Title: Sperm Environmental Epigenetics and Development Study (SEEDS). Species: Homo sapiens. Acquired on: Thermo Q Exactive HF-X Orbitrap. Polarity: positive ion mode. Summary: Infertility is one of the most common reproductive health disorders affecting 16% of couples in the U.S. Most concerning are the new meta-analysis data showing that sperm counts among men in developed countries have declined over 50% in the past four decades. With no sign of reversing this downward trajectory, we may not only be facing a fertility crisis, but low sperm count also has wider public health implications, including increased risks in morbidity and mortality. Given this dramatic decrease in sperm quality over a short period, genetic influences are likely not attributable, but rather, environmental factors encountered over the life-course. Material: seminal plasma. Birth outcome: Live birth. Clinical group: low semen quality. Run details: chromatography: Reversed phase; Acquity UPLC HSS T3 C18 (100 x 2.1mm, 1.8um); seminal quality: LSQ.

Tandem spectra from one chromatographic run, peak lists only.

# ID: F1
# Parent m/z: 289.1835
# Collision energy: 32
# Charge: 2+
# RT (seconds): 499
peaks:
67.0543; 4
81.0699; 2
84.0809; 47
85.0643; 3
86.0965; 2
95.0856; 2
110.0714; 4
117.0695; 2
131.0860; 4
145.1010; 3
157.1010; 2
169.1019; 3
171.1163; 3
183.1153; 3
191.1074; 2
225.1631; 4
231.1369; 3
243.1784; 18
243.6800; 5
253.1566; 3
257.1720; 4
266.1809; 43
266.6812; 14
271.1701; 11
271.6644; 3
280.1776; 20
280.6729; 6
289.1830; 100
316.2292; 7
334.2392; 7
385.2449; 4
386.2386; 3
413.2399; 6
430.2733; 6
431.2591; 5
449.2672; 8

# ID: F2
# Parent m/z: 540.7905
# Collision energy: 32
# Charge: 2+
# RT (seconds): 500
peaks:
81.0700; 5
84.0446; 21
84.0808; 27
86.0966; 15
87.0550; 7
88.0393; 12
101.0708; 8
110.0717; 27
129.1028; 34
130.0503; 9
136.0752; 22
147.0770; 17
184.1084; 7
195.0884; 8
201.1261; 11
209.0921; 13
226.1193; 8
310.1418; 6
325.1923; 5
337.1492; 5
426.2722; 12
474.7624; 8
479.7591; 12
480.2480; 5
511.2913; 11
514.2596; 6
514.7610; 5
523.2719; 22
523.7636; 11
531.7852; 100
532.2836; 53
540.7889; 63
610.6476; 5
680.3903; 6
820.4242; 11
838.4354; 5

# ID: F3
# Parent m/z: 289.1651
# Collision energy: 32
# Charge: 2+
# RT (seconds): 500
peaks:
81.0700; 6
84.0810; 33
85.0647; 5
86.0964; 5
110.0715; 10
117.0695; 7
129.0701; 6
131.0862; 14
133.1012; 5
143.0856; 7
145.1021; 10
157.1017; 6
169.1014; 10
171.1164; 20
177.6307; 5
183.1168; 5
185.1328; 7
206.1411; 5
211.1484; 11
213.1258; 7
225.1667; 9
229.1617; 7
231.1380; 25
234.1726; 5
243.1780; 52
243.6789; 12
253.1595; 11
257.1744; 5
266.1808; 100
266.6825; 29
271.1694; 41
280.1782; 16
280.6765; 5
316.2280; 5
334.2379; 5
449.2650; 6

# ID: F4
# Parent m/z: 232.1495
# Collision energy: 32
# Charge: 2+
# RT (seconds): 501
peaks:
55.0547; 35
72.0810; 13
81.0338; 18
83.0853; 39
84.0442; 7
84.0810; 14
84.9597; 10
85.0287; 39
110.0844; 7
114.1028; 73
120.0813; 8
121.0851; 11
139.0871; 9
143.0698; 23
145.1157; 8
152.0949; 18
155.0393; 7
159.1030; 10
162.1280; 23
172.1200; 10
173.0511; 10
174.1260; 10
182.1055; 100
182.6072; 17
183.9123; 48
188.1161; 11
199.9454; 13
201.0440; 14
201.1627; 9
201.9246; 14
213.9591; 10
217.9545; 18
219.0273; 15
221.1762; 10
223.1525; 23
260.1650; 10

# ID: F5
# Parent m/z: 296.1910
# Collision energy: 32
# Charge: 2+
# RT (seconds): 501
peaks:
84.0445; 9
84.0814; 7
130.0510; 7
175.1217; 4
177.8659; 7
195.8752; 6
201.8637; 7
215.7794; 4
219.8745; 5
225.8858; 6
246.6234; 4
255.6718; 5
264.1619; 4
264.6765; 9
265.0197; 8
269.8734; 5
273.6787; 10
274.1780; 4
281.0495; 20
281.9138; 14
283.0306; 23
287.1849; 5
287.6771; 5
296.1912; 11
299.0620; 100
569.3149; 5

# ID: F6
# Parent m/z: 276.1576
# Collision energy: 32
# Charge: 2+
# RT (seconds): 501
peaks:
50.2580; 9
70.0656; 11
84.0804; 10
123.3996; 8
175.1167; 10
225.1044; 15
245.1599; 12
245.6600; 10
253.1649; 9
258.1763; 10
267.1509; 100
267.6570; 24

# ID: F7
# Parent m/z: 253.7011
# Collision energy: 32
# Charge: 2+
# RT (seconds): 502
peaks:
81.0696; 16
84.9598; 27
93.0703; 11
95.0844; 14
100.0760; 42
129.0719; 10
145.1028; 15
155.0860; 21
157.1004; 11
167.0866; 25
169.1009; 35
171.0816; 13
171.1159; 13
173.0982; 12
179.0848; 11
183.0814; 16
183.1173; 27
193.1008; 28
195.1161; 44
196.1208; 9
197.0953; 40
197.1321; 11
207.1161; 25
209.1315; 44
211.1099; 26
211.1498; 35
212.1141; 10
225.1658; 55
226.1700; 9
235.1479; 100
236.1496; 19
238.9450; 18
302.7804; 13
336.2543; 10
407.3248; 24
408.3352; 10

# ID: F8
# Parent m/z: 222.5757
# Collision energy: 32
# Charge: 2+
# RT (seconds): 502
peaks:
84.0444; 4
207.0320; 7
209.0116; 2
225.0431; 100
227.0218; 11

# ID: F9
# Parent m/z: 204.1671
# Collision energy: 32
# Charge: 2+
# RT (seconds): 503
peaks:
55.0549; 10
60.0447; 5
72.0812; 13
84.0450; 12
84.0810; 4
84.9603; 6
95.0858; 11
113.1161; 5
124.1120; 22
125.9622; 4
126.0551; 41
129.1394; 5
130.1416; 7
134.0604; 5
138.0562; 10
138.1098; 9
143.9730; 6
144.0661; 7
158.1228; 5
162.0779; 4
165.1328; 6
172.9871; 8
175.9623; 11
181.1646; 100
181.6670; 18
186.0775; 9
186.1578; 15
186.6582; 4
187.0039; 4
189.9796; 13
190.9966; 34
195.1619; 49
195.6647; 10
277.2295; 8
317.2611; 7
333.2534; 5

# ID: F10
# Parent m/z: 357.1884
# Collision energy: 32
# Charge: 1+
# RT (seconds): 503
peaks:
72.0808; 1
84.0811; 1
339.1826; 2
357.1892; 100

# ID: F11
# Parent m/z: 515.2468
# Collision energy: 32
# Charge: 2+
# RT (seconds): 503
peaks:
72.0809; 100
81.0702; 12
84.0445; 18
84.0809; 16
87.0555; 10
88.0396; 10
108.0810; 24
110.0715; 17
113.0715; 8
120.0810; 29
129.1026; 22
152.0708; 10
157.0617; 12
187.1083; 17
212.1405; 20
239.1027; 15
239.1516; 12
240.1352; 16
241.1311; 8
251.1382; 8
256.1286; 46
272.1269; 13
284.1242; 24
310.1777; 9
398.1962; 46
399.1997; 42
416.1752; 9
433.2024; 9
463.2173; 10
497.2742; 11
532.2733; 63
533.2792; 10
647.3019; 48
648.3021; 10
746.3688; 46
747.3693; 13

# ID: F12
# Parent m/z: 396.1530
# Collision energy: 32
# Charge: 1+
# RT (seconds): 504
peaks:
84.0804; 2
87.0550; 1
88.0391; 1
99.0300; 1
99.0450; 1
110.0715; 1
129.1015; 1
138.0528; 13
152.0319; 1
201.0742; 1
253.0904; 2
263.1816; 1
264.1636; 1
281.0898; 5
299.1002; 23
299.1713; 1
315.1745; 1
333.1866; 1
343.1735; 1
361.1842; 2
378.1109; 1
378.2101; 2
379.2010; 1
386.7243; 2
396.1490; 100

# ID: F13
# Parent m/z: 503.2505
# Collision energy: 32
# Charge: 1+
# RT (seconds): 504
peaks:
81.0700; 2
84.0804; 3
110.0717; 2
129.1023; 4
135.0298; 2
152.0569; 100
152.0778; 2
153.0610; 23
157.1013; 2
185.0966; 4
201.1272; 3
213.1266; 2
231.1410; 3
279.1772; 3
297.1851; 7
298.1901; 5
315.1956; 14
316.1990; 12
333.2061; 6
334.2098; 6
467.2282; 4
485.2491; 22

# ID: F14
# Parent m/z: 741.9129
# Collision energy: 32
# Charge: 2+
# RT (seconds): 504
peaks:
110.0714; 4
129.0666; 2
129.1023; 41
130.0499; 5
147.0766; 11
185.1663; 2
186.1238; 5
195.1139; 2
197.1288; 5
201.1241; 1
216.0984; 5
225.1246; 1
240.1341; 11
258.1457; 2
260.1612; 5
297.1560; 1
329.1813; 2
482.2609; 3
514.2991; 2
567.3506; 1
577.3358; 5
595.3460; 9
596.3462; 2
643.3382; 3
654.8795; 2
660.3676; 5
668.8815; 3
694.4126; 5
733.3980; 2
741.9155; 100
789.4074; 4
823.4503; 2
888.4865; 4
1001.5519; 2
1008.5872; 2
1223.6562; 1

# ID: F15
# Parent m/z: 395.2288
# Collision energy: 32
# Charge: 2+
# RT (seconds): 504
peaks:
70.0290; 10
72.0806; 16
84.0810; 12
87.0555; 37
88.0392; 13
99.0804; 12
110.0714; 11
129.1022; 13
138.0525; 21
148.0756; 18
156.0769; 13
160.0770; 13
180.1030; 12
200.0705; 36
244.1716; 15
246.0765; 25
246.1861; 18
262.1803; 62
263.1637; 26
280.1906; 10
286.1801; 16
288.1952; 22
296.1613; 10
299.1001; 36
314.1747; 58
316.1894; 16
331.2020; 10
332.1836; 35
342.1675; 23
350.1975; 10
360.1805; 100
377.2077; 66
377.7114; 16
378.1922; 31
386.2236; 65
386.7198; 22

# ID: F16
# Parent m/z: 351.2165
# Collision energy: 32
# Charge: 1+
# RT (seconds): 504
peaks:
81.0697; 45
84.0812; 32
95.0857; 30
99.0803; 43
119.0870; 34
202.8724; 32
218.8695; 95
220.8836; 65
297.1830; 37
315.1992; 60
322.9570; 46
333.2101; 48
336.9289; 100

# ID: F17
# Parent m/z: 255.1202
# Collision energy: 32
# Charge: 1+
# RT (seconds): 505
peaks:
63.9096; 1
73.0090; 2
84.9593; 5
139.0718; 2
160.8986; 2
196.9216; 3
209.0122; 2
211.0273; 2
214.9279; 2
223.0612; 3
225.0420; 6
227.0265; 5
237.1611; 2
240.9377; 7
241.0387; 5
241.9445; 2
255.1205; 100

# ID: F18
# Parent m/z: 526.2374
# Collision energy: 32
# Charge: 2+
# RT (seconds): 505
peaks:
74.0597; 3
84.0447; 14
84.0807; 18
86.0966; 17
88.0396; 5
101.0706; 5
110.0713; 48
112.0872; 4
119.0502; 4
129.1031; 16
136.0764; 15
156.0780; 9
200.0701; 6
201.1234; 11
212.1392; 6
237.1313; 4
240.1400; 5
268.8230; 4
273.5312; 4
375.2081; 4
439.7198; 14
440.2230; 7
464.2917; 5
476.2169; 5
497.3671; 5
504.2422; 100
504.7429; 35
517.7468; 4
532.2854; 9
551.1031; 3
632.3054; 4

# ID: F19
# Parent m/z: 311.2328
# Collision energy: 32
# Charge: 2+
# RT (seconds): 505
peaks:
53.1090; 20
62.7009; 19
81.0693; 42
84.0811; 83
98.0968; 48
103.1233; 32
112.1126; 36
129.1396; 27
146.9755; 23
176.9862; 26
190.8744; 20
208.8834; 39
218.8700; 48
236.8787; 37
264.8739; 40
292.6985; 26
296.8492; 23
296.9092; 100
301.6992; 70
302.1995; 25
315.8826; 19
348.9072; 25
450.2805; 48

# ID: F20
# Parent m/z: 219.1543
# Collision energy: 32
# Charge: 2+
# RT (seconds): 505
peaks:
55.0546; 10
83.0856; 14
84.0806; 9
84.9596; 7
99.0797; 4
115.0063; 2
116.9847; 2
145.1012; 4
146.1077; 16
155.0376; 3
156.9909; 4
158.9950; 3
160.1040; 5
161.0108; 11
168.9917; 3
169.1099; 8
172.9840; 4
173.0118; 10
173.0488; 13
175.0009; 9
187.0014; 27
188.9681; 4
190.9947; 13
191.0573; 10
201.0471; 9
205.0120; 100
206.9806; 5
208.1336; 6
293.2200; 5
337.2097; 7

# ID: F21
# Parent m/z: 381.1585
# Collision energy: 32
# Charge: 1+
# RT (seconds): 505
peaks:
98.0017; 22
110.0714; 27
114.1042; 20
177.1015; 23
345.1267; 44
363.1468; 100

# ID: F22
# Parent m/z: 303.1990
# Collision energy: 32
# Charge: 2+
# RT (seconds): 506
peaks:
69.0700; 13
110.0710; 10
139.1126; 4
222.1589; 4
239.1852; 3
248.1882; 7
248.6913; 3
257.1934; 66
257.6954; 22
270.6115; 2
280.1964; 100
280.6971; 27
288.9307; 4
303.2017; 81
336.2544; 8
404.3255; 3
445.3220; 4
525.2892; 2
583.2939; 10

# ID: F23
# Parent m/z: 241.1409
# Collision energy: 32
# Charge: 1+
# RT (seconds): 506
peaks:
84.9591; 8
105.0334; 25
177.0889; 37
183.9127; 100
201.9216; 28
202.9097; 6
203.9391; 7
209.1154; 96
211.0288; 8
226.9203; 8
227.0197; 37
227.9391; 23
229.0004; 41

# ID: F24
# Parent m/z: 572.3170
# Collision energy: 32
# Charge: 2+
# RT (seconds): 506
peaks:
84.0442; 14
84.0812; 8
86.0965; 29
87.0556; 12
88.0393; 4
101.0710; 12
102.0549; 6
110.0715; 31
129.1033; 6
130.0496; 4
133.0610; 100
136.0766; 9
147.0775; 4
185.1653; 10
199.1421; 4
201.1262; 5
212.1052; 7
213.1601; 7
215.1021; 9
231.0967; 8
232.1303; 35
242.1495; 5
243.1336; 4
259.0925; 5
360.1436; 6
436.2317; 10
473.2337; 5
500.9325; 6
501.2776; 7
528.3141; 8
566.2940; 5
682.3308; 4
700.3417; 8
795.4371; 4
813.4334; 11
912.4860; 10

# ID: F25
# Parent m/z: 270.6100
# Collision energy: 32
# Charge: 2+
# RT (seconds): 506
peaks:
84.9595; 31
123.0422; 19
135.0440; 30
148.0032; 18
152.0567; 100
153.0418; 41
171.0634; 63
200.9177; 32
223.9488; 22
224.1330; 23
228.9098; 29
243.2437; 21
256.9090; 77
262.1026; 30
270.6089; 86
302.7773; 21
371.1503; 41
389.1647; 29
471.3608; 22

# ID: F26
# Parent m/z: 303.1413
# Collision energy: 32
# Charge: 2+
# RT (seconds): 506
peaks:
64.6470; 2
64.9168; 3
69.0700; 11
88.2999; 3
100.5540; 3
109.0636; 3
110.0710; 11
111.6866; 3
139.1117; 8
152.0551; 3
214.1591; 3
248.1892; 6
257.1939; 76
257.6946; 24
270.6100; 7
270.9163; 5
280.1965; 100
280.6979; 31
281.2059; 4
288.9273; 10
336.2512; 7
404.3178; 3
475.1210; 3
525.2882; 5
583.2999; 14
584.2824; 4

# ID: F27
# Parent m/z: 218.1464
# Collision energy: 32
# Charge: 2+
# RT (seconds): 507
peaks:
52.5595; 7
55.0550; 13
56.3273; 8
83.0858; 24
84.0805; 26
84.9603; 11
85.0292; 9
86.0954; 8
99.0804; 17
100.0846; 16
113.9455; 8
129.0915; 25
161.0128; 15
168.1026; 22
173.0136; 10
173.0485; 11
175.0028; 15
186.0068; 16
187.0021; 36
190.0249; 19
204.0184; 10
205.0114; 100
206.9841; 10
215.8921; 13
218.1497; 13
291.2039; 9

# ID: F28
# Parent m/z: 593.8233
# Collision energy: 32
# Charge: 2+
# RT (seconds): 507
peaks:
83.0602; 11
84.0446; 37
84.0808; 37
86.0964; 100
87.0550; 6
88.0392; 7
101.0707; 13
102.0543; 8
107.0883; 5
110.0715; 98
120.0809; 23
127.1233; 11
129.0668; 8
129.1023; 33
129.1379; 8
130.0504; 10
133.0624; 7
136.0756; 12
141.0687; 5
156.0771; 13
185.0928; 8
187.1447; 18
195.0856; 7
196.0951; 7
197.1305; 9
201.1235; 27
210.0950; 6
215.1393; 9
267.1154; 7
381.1700; 16
437.7247; 9
444.2731; 9
487.2490; 8
682.3620; 17
682.6870; 19
683.0223; 13

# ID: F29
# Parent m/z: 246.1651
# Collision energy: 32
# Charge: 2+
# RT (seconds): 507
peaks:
55.0545; 3
55.9346; 3
70.0653; 6
72.0809; 3
85.0286; 3
86.0958; 2
112.0871; 2
114.1027; 7
165.9028; 8
167.1189; 3
167.9174; 5
168.9249; 8
183.9125; 100
185.9272; 13
186.9360; 4
199.9434; 35
201.9227; 25
203.9382; 16
206.1586; 3
207.1375; 4
213.9593; 36
214.1569; 5
215.1669; 6
217.9540; 51
219.9332; 4
223.1628; 8
228.1558; 10
231.9699; 23
237.1604; 29
237.6627; 7
336.5314; 2
457.5510; 2

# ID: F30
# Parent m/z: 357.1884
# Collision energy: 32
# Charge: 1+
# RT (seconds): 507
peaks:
84.0813; 1
199.0560; 1
339.1769; 2
357.1888; 100

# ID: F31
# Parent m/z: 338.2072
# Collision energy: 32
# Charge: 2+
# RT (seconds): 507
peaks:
67.0545; 7
79.0542; 7
81.0701; 17
84.0810; 100
93.0696; 13
105.0696; 7
107.0862; 9
110.0713; 38
117.0701; 7
131.0865; 7
136.0866; 11
146.0976; 7
156.0771; 89
162.5848; 6
173.1328; 8
174.0914; 13
178.0871; 10
182.0928; 17
195.0879; 13
213.0978; 58
220.0970; 19
238.1071; 36
239.1122; 8
299.2000; 8
311.6835; 25
320.1908; 24
320.6892; 96
321.1901; 35
324.1669; 40
329.2025; 54
329.7032; 23
341.1917; 28
367.2092; 9
472.2824; 7
511.2950; 8
529.2999; 19

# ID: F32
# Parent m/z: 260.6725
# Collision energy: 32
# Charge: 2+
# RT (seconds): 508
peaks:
54.1048; 3
55.0546; 3
67.0542; 3
71.0854; 4
76.0390; 5
81.0704; 6
84.0809; 13
95.0847; 4
99.0808; 4
167.9167; 7
168.9252; 10
183.9120; 11
185.9284; 15
186.9330; 5
194.6149; 11
200.1549; 6
203.9394; 17
211.1456; 4
213.9197; 6
213.9599; 25
223.1555; 5
227.9366; 9
228.6620; 9
231.9697; 12
242.6604; 8
251.6665; 100
252.1681; 32
260.6718; 36
396.4900; 3

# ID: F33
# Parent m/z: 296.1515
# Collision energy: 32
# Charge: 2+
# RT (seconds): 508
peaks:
84.0445; 58
84.0811; 9
85.0284; 3
102.0557; 4
108.0818; 3
130.0501; 100
131.0543; 4
147.0766; 9
174.1287; 2
191.1549; 3
200.1530; 6
209.1605; 3
219.1624; 3
233.1603; 9
255.6685; 6
264.6766; 3
273.6806; 5
278.6739; 2
279.1682; 4
281.0529; 3
281.9150; 3
287.6803; 5
296.1479; 13
299.0616; 13
316.2265; 3
334.2382; 19
335.2410; 3
399.2997; 7
400.2850; 8
417.3114; 65
418.3147; 16
462.3334; 12
463.3235; 3
569.3147; 11
570.3174; 4
574.3410; 6

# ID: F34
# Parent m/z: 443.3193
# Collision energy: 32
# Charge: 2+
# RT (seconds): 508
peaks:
70.0655; 12
72.0810; 45
75.1454; 9
81.0699; 33
84.0447; 12
84.0807; 48
86.0963; 66
98.0960; 10
99.0803; 12
110.0718; 22
110.0973; 12
112.1119; 59
114.1030; 11
129.1399; 23
158.0631; 10
381.1688; 26
425.3051; 29
425.8054; 22
426.3013; 10
434.3151; 100
434.8134; 37
437.7107; 14
446.2893; 12
463.3242; 11
508.2670; 9

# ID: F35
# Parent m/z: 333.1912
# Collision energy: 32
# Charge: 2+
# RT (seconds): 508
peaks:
84.0810; 30
129.1357; 17
132.1361; 16
139.1114; 36
218.8686; 34
279.1740; 22
297.1871; 54
302.8106; 24
315.1904; 100
336.9335; 31
353.8583; 20

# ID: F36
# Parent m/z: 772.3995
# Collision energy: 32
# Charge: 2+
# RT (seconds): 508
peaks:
110.0714; 100
120.0814; 32
129.0666; 7
129.1022; 36
136.0759; 7
156.0771; 9
195.0842; 7
201.1241; 8
235.1188; 7
240.1369; 5
249.0944; 5
251.1543; 5
381.1690; 6
381.6697; 5
421.3049; 5
542.3036; 5
682.4474; 7
683.4236; 5
698.0077; 6
698.3547; 6
722.3923; 5
726.8704; 5
727.1227; 7
732.1413; 6
747.3646; 7
754.4826; 7
758.3348; 7
758.8343; 6
762.3856; 6
763.3801; 10
763.8494; 5
767.3973; 17
767.6475; 22
767.8985; 13
768.1439; 13
768.4083; 15

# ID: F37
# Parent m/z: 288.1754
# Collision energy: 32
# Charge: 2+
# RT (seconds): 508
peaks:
77.2193; 3
84.0446; 38
84.0810; 9
85.0294; 5
130.0501; 100
131.0526; 7
137.3142; 4
200.1548; 8
216.1542; 5
242.1718; 6
249.9598; 3
262.6011; 6
265.1742; 14
265.6739; 4
316.2252; 4
334.2390; 13
400.2893; 8
417.3110; 49
418.3187; 10

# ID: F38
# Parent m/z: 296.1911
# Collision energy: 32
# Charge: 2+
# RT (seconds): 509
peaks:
56.0500; 2
84.0445; 60
84.0808; 9
85.0283; 3
102.0554; 2
108.0811; 2
129.0652; 2
130.0501; 100
131.0533; 5
147.0765; 9
191.1525; 3
200.1545; 7
209.1576; 3
219.1607; 2
233.1595; 9
233.6614; 4
255.6703; 6
269.6689; 2
273.6824; 5
278.6733; 2
279.1668; 5
281.0534; 5
283.0287; 3
287.6770; 4
299.0623; 21
316.2277; 2
334.2383; 19
335.2392; 4
399.3025; 7
400.2852; 8
417.3109; 62
418.3147; 16
462.3332; 13
463.3305; 4
569.3097; 3
574.3500; 8

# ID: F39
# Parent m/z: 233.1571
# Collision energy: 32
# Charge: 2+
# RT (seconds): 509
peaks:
55.0546; 39
70.0653; 6
72.0809; 9
83.0857; 56
84.9598; 9
87.0787; 5
99.0809; 5
100.9903; 5
114.1027; 71
115.1055; 5
120.0805; 5
145.1019; 14
155.0384; 16
160.1102; 71
160.6118; 12
161.1208; 8
162.1279; 5
173.0486; 37
174.1063; 22
175.1203; 14
182.1061; 11
182.6076; 15
183.0354; 6
183.1130; 100
183.6142; 20
189.0148; 6
191.0586; 7
201.0466; 53
205.0123; 14
219.0218; 31
220.9961; 5
224.1526; 12
233.1606; 5
262.1815; 35
263.1840; 6
321.2285; 18

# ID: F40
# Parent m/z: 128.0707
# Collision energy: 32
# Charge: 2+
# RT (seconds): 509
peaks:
51.9403; 4
52.2425; 2
55.0546; 5
57.0451; 10
70.0653; 4
80.8074; 2
82.0652; 66
83.9292; 2
84.0446; 3
84.0807; 3
86.0598; 7
95.0083; 3
96.9370; 6
97.0042; 7
99.0023; 2
100.0756; 19
110.0601; 3
113.0188; 22
114.0224; 4
114.9485; 3
115.0146; 100
128.0708; 73
132.9594; 5
133.0260; 10
207.0222; 2
